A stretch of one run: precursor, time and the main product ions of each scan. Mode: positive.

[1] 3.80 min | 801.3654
- large: 437.193 438.194 453.167
- small: 107.084 153.048 162.098 231.041 244.809 247.128 292.899 300.184 343.145 363.207 365.243 385.225 386.878 387.274 391.188 393.257 395.747 408.850 423.230 429.187 439.203 440.896 506.812 544.153 568.199 586.328 634.240 642.572 643.753 649.602 706.062 710.060 754.847

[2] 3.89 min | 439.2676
- large: 169.081 251.125 253.137 393.219 410.120 437.195 437.251 439.266
- small: 123.046 149.096 150.063 163.075 177.097 189.083 195.109 207.070 217.123 221.117 227.018 239.124 245.090 258.151 267.084 267.157 275.147 279.089 292.118 306.169 309.164 314.001 314.068 346.998 354.137 363.113 397.190 429.778

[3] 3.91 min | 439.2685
- large: 143.074 185.115 207.093 225.110 235.095 287.071 293.139 369.034 392.245 393.224 424.855 437.196 437.250 437.287 439.268
- small: 97.022 136.080 151.113 153.143 174.099 177.044 192.089 205.083 221.159 224.116 235.018 239.139 245.090 294.134 332.318 356.114 361.160 375.184 391.327 419.071 420.249

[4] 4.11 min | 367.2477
- large: 105.067 167.067 231.096 291.157 365.110 365.228 367.244
- small: 127.077 137.059 142.979 145.071 179.139 187.238 194.090 201.128 201.202 208.102 218.086 222.113 223.086 225.178 251.054 259.137 267.119 288.925 291.070 291.199 293.203 295.097 296.048 301.216 321.032 323.184 328.657 334.225 358.038

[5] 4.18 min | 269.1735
- large: 118.966 168.024 267.151 269.173
- small: 88.039 97.063 100.112 106.080 113.061 113.093 123.117 131.105 136.975 143.069 147.983 155.045 167.138 173.066 186.077 193.119 195.070 195.098 201.064 203.066 225.946 226.982 229.095 235.088 239.093 243.902 246.148 250.976 251.162 251.200 258.097 267.121

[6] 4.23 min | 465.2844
- large: 465.281
- small: 77.928 135.045 195.098 203.915 209.128 225.214 235.070 236.111 237.109 263.160 267.152 270.942 274.933 277.158 277.181 309.157 310.663 311.112 321.200 323.193 333.197 361.148 362.037 367.167 382.158 382.321 387.157 399.233 418.174 419.168 443.068 445.249 449.262 463.224 463.269

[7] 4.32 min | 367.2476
- large: 111.041 167.070 328.152 365.226 367.244
- small: 105.067 121.081 137.057 139.108 155.005 156.035 166.059 169.135 197.116 208.088 209.031 213.113 221.112 249.114 251.118 263.160 267.121 267.158 270.180 271.096 279.119 283.080 301.110 305.170 308.185 309.143 310.165 321.214 329.238 338.082 349.134

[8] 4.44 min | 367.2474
- large: 365.232 367.246
- small: 105.072 115.074 147.942 158.200 160.991 171.061 187.222 199.143 205.022 205.202 209.040 214.973 222.944 229.038 249.179 252.119 258.088 259.137 269.108 275.009 275.121 277.155 280.065 287.119 289.152 297.186 315.958 325.183 326.093 331.224 342.093 348.873 365.185 365.358

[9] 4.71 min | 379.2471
- large: 201.095 223.135 279.206 287.939 303.165 329.196 376.257 379.247
- small: 107.050 110.031 118.979 119.084 126.060 147.940 163.070 195.129 226.120 227.166 245.122 249.154 250.945 254.907 263.096 267.120 268.166 281.145 281.185 298.093 311.198 329.091 335.140 335.224 347.234 349.204 361.179 377.245

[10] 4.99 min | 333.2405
- large: 255.104 255.148 331.193 333.240
- small: 94.033 119.088 135.054 136.985 151.078 157.098 183.098 190.097 192.144 199.091 213.130 220.931 222.905 223.169 224.072 238.076 239.118 243.048 249.104 253.143 255.177 256.130 263.047 266.913 273.042 281.031 284.031 289.061 292.100 313.197 324.733 331.223

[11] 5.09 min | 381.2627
- large: 379.248 381.262
- small: 112.990 123.044 127.113 138.072 173.063 205.122 207.099 217.094 217.120 221.085 224.907 230.187 234.125 251.120 260.915 263.170 271.080 280.145 283.117 283.181 285.072 285.176 307.093 307.154 313.166 322.060 323.072 337.172 342.941 344.970 349.200 351.420 361.224 378.243

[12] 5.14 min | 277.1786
- large: 275.117 275.163 277.178
- small: 103.054 105.068 111.113 125.133 127.075 133.066 157.800 159.100 161.097 167.079 192.139 192.946 193.989 195.096 201.030 201.098 203.175 204.055 210.109 216.980 217.091 218.075 219.149 224.081 229.184 243.135 247.133 247.164 251.204 254.095 255.092 257.248 259.211

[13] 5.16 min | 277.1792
- large: 195.095 238.012 240.101 257.960 277.178
- small: 111.079 133.056 135.089 139.113 149.002 149.026 151.047 153.066 155.973 165.952 189.059 192.934 194.937 195.068 195.917 201.163 210.876 214.018 229.080 231.142 232.936 234.967 235.119 238.091 238.125 250.104 253.968 257.079 273.135 275.096 275.194

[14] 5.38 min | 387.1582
- large: 387.160
- small: 177.058 185.118 194.940 197.086 208.149 213.052 219.166 223.128 249.148 249.192 257.155 267.151 270.091 270.121 275.118 283.094 285.083 302.019 303.997 307.260 321.168 325.229 327.933 331.007 349.169 368.423 385.185 385.237 385.282

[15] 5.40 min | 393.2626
- large: 393.261
- small: 99.085 123.011 150.092 155.104 157.103 171.073 189.086 193.080 195.097 236.124 239.029 241.024 243.045 247.164 253.185 261.150 263.131 263.209 264.823 277.142 281.113 292.199 293.125 293.214 311.155 317.250 319.203 325.227 327.234 329.983 335.224 350.925 390.240 391.115 391.242

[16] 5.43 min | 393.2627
- large: 393.262
- small: 129.074 137.095 147.123 153.051 156.909 166.093 173.066 177.161 189.095 199.116 203.178 203.933 205.151 213.151 225.080 229.970 236.082 245.116 250.139 279.097 279.195 283.154 293.132 298.200 311.029 311.162 312.153 322.068 331.080 352.108 363.111 378.251 385.113 388.075 391.249

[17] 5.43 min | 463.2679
- large: 292.931 393.258 463.268
- small: 119.088 160.063 193.045 210.117 220.075 233.061 234.111 239.124 250.076 258.181 267.156 273.184 279.153 291.119 293.187 299.143 301.854 320.324 323.144 337.130 337.172 354.067 365.144 365.184 387.158 405.227 405.363 410.226 419.181 439.245 442.190 461.250

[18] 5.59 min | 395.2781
- large: 393.261 395.277
- small: 97.028 125.093 135.082 139.884 141.066 151.108 171.119 177.050 195.127 199.060 231.179 237.107 247.086 253.781 263.132 271.162 277.146 278.021 282.311 285.140 289.332 294.179 295.187 296.909 301.118 317.095 321.204 325.086 326.238 337.973 343.048 352.056 386.924 393.218

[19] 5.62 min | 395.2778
- large: 393.262 395.278
- small: 121.064 133.073 135.080 183.934 197.047 206.124 207.131 210.920 243.055 260.212 266.152 267.075 277.146 278.190 291.157 292.159 293.170 297.136 298.138 309.179 311.187 317.031 317.217 325.210 339.244 342.348 345.744 353.263 368.054 373.460 380.158 387.245 393.222 393.398

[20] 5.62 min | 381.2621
- large: 379.243 381.260
- small: 122.045 143.046 146.952 150.063 176.949 177.045 177.092 183.020 197.075 198.962 200.078 211.053 220.976 221.074 228.106 230.118 235.156 243.108 268.795 277.000 282.154 283.195 299.218 300.131 305.182 318.031 370.026 372.192 379.200

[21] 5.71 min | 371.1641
- large: 125.095 155.106 181.112 208.045 226.976 237.127 253.134 264.068 282.153 290.897 293.211 311.970 339.137 369.222 369.336 371.161
- small: 139.077 171.145 180.977 183.046 195.098 197.021 210.123 213.151 245.069 250.938 269.094 269.238 276.198 288.919 304.917 312.110 333.139 345.203 369.145 369.254

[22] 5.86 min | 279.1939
- large: 137.062 195.101 277.178 277.213 279.193
- small: 105.066 111.075 122.079 123.078 146.108 152.042 159.120 167.138 177.087 181.063 181.084 187.145 189.059 189.167 193.158 195.135 201.168 209.986 212.121 216.052 221.912 230.864 231.112 231.178 247.042 251.033 255.896 261.150 261.179 267.136 272.293

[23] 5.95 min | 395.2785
- large: 393.261 395.277
- small: 85.977 109.029 111.077 123.038 138.063 193.078 197.145 202.121 211.065 229.041 230.097 237.150 249.146 251.075 251.172 255.054 265.147 273.965 281.095 286.314 291.194 292.111 293.136 297.197 309.201 323.223 325.405 335.049 335.344 337.948 346.218 348.848 361.199 375.019

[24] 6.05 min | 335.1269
- large: 335.126
- small: 45.062 83.041 105.068 151.040 155.003 160.966 163.076 169.074 195.121 209.092 214.912 219.084 234.970 237.088 249.142 255.103 255.163 256.107 256.131 259.077 265.286 265.788 272.862 289.173 292.114 294.100 297.067 303.238 308.895 311.131 313.941 314.171 333.154 333.197 333.240

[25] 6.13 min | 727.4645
- large: 295.159 407.271 595.318 727.458
- small: 122.071 158.962 173.011 235.000 244.126 279.113 292.920 295.121 296.881 302.139 303.068 305.136 323.175 345.133 359.177 397.179 405.262 408.280 419.295 447.280 455.206 456.200 467.305 482.295 514.188 515.231 569.810 641.429 643.361 651.275 651.320 723.498

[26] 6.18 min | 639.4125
- large: 395.275 639.408
- small: 127.034 156.072 165.097 171.064 208.137 212.135 246.110 249.072 263.126 291.193 295.155 301.144 301.199 313.201 358.152 359.161 359.263 363.106 363.198 363.245 365.230 371.185 381.135 381.173 457.161 459.832 461.250 463.248 507.194 523.215 541.220 553.302 586.205 629.051

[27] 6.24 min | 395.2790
- large: 393.260 395.277
- small: 96.998 116.973 129.092 161.001 172.119 209.114 217.120 217.822 221.091 223.060 227.009 236.139 242.140 251.129 253.137 255.082 269.003 271.971 281.094 288.134 290.188 295.147 295.189 306.908 310.130 311.144 313.232 318.246 319.184 321.182 343.224 365.267 393.187 393.214

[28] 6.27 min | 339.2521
- large: 319.241 337.234 339.251
- small: 123.084 125.984 141.013 150.026 162.065 165.053 171.058 171.118 173.120 175.124 185.003 194.126 201.125 209.088 209.160 211.092 213.051 223.131 240.118 253.105 259.089 261.290 270.928 279.099 282.902 289.219 299.172 301.141 306.252 322.674 323.255 336.229 337.189

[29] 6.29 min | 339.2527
- large: 337.234 339.250
- small: 109.025 110.068 112.053 123.048 152.075 163.083 177.086 184.182 185.009 192.053 196.072 197.116 198.075 208.936 231.102 239.139 239.185 249.182 255.123 263.157 276.946 277.135 291.203 293.046 294.079 295.228 296.168 297.097 299.076 301.139 301.186 306.245 328.091 336.685

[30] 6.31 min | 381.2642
- large: 301.140 379.241 381.261
- small: 96.904 111.081 113.007 122.070 139.009 145.945 151.071 152.083 181.080 182.084 193.083 195.110 209.080 227.955 235.131 237.146 248.206 251.127 259.080 261.037 267.134 267.891 281.135 321.203 323.913 325.139 329.184 334.080 335.245 336.228 343.132 358.875 379.273

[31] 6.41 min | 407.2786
- large: 223.133 405.259 407.277
- small: 95.879 172.869 187.112 189.003 191.031 191.106 207.073 210.090 217.120 263.123 275.150 277.143 281.121 293.207 297.069 297.189 305.090 306.179 307.195 307.218 309.158 315.112 333.207 339.252 346.186 349.186 358.905 361.212 375.252 385.131 389.258 392.216 395.328

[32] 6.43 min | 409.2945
- large: 223.130 407.276 409.292
- small: 105.074 139.028 139.072 151.076 151.112 162.073 167.071 193.052 197.074 213.101 213.234 217.161 224.126 243.137 252.127 254.074 263.124 263.156 278.159 286.144 295.112 305.170 311.148 313.218 339.138 339.248 342.262 351.192 353.242 369.204 375.723 394.102 406.279

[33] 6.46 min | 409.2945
- large: 407.278 409.292
- small: 97.061 109.845 128.009 165.140 166.054 173.121 175.066 177.126 191.102 209.111 221.114 221.150 223.130 224.134 231.056 241.149 254.840 255.316 263.125 264.139 275.887 277.181 293.226 295.113 296.229 305.166 307.151 311.159 341.251 363.231 373.235 376.167 392.721 407.206

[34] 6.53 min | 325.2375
- large: 162.102 194.095 323.222 325.237
- small: 105.068 122.070 124.113 137.146 145.054 146.975 159.167 163.134 165.088 167.151 185.025 192.939 194.118 213.130 221.094 223.066 223.098 225.109 249.220 251.168 265.181 274.135 276.043 277.035 289.101 291.267 291.906 295.176 301.759 307.218 322.739 323.266

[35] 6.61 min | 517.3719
- large: 241.193 517.368
- small: 119.040 147.998 175.148 222.125 232.936 242.128 243.939 245.178 275.125 291.077 299.203 301.143 317.044 318.659 331.155 342.841 355.138 373.075 377.195 384.238 385.155 389.200 417.158 422.197 422.860 434.155 435.200 439.303 461.247 514.247 514.302 515.226 515.329

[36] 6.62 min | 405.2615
- large: 107.964 122.062 147.082 148.985 155.099 165.127 175.148 182.159 193.058 206.172 207.139 213.168 223.131 223.173 227.258 228.042 233.121 237.085 239.198 240.761 251.096 263.101 272.077 293.237 300.917 305.171 305.254 309.108 311.155 337.270 347.151 349.171 360.691 371.197 402.798 403.390

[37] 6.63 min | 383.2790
- large: 381.260 383.276
- small: 161.145 191.105 195.095 220.949 223.116 224.170 239.188 251.143 252.134 259.236 263.118 265.136 267.120 275.072 278.907 278.983 283.130 285.100 285.183 287.321 301.887 303.110 305.181 306.176 307.065 316.194 321.189 324.325 331.057 338.086 341.214 343.250 351.051 369.187

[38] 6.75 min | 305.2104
- large: 305.208
- small: 71.072 93.068 100.088 105.068 107.047 109.062 121.011 122.925 123.115 130.998 147.113 148.948 157.105 163.146 165.086 165.165 179.146 188.919 189.034 196.200 197.046 221.057 225.052 229.128 238.807 253.092 255.053 257.225 262.215 275.243 285.102 285.236 287.202 303.147 303.201

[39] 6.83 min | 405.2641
- large: 106.926 126.096 147.038 155.109 165.048 177.100 180.150 191.070 201.147 213.110 231.108 243.141 249.148 253.210 255.198 263.141 265.136 268.070 273.151 277.162 291.186 293.209 294.213 305.246 309.168 309.203 323.256 325.282 326.180 336.916 338.902 347.236 359.248 387.162 403.338 405.261

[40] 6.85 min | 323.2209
- large: 143.084 149.092 151.105 163.110 166.098 171.137 180.110 198.221 209.100 209.123 217.144 221.114 223.102 231.205 235.134 252.068 277.218 305.210 307.243 321.164 321.238 323.221
- small: 133.098 135.054 147.070 152.041 165.084 165.133 184.112 194.113 207.095 217.056 236.139 241.058 284.092 313.818

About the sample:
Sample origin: Cyanobacteria
Acquired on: maXis
Preparation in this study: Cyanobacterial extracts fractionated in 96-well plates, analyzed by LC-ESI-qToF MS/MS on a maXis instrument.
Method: LC-ESI-qToF MS/MS, maXis
Project: Cyanobacteria
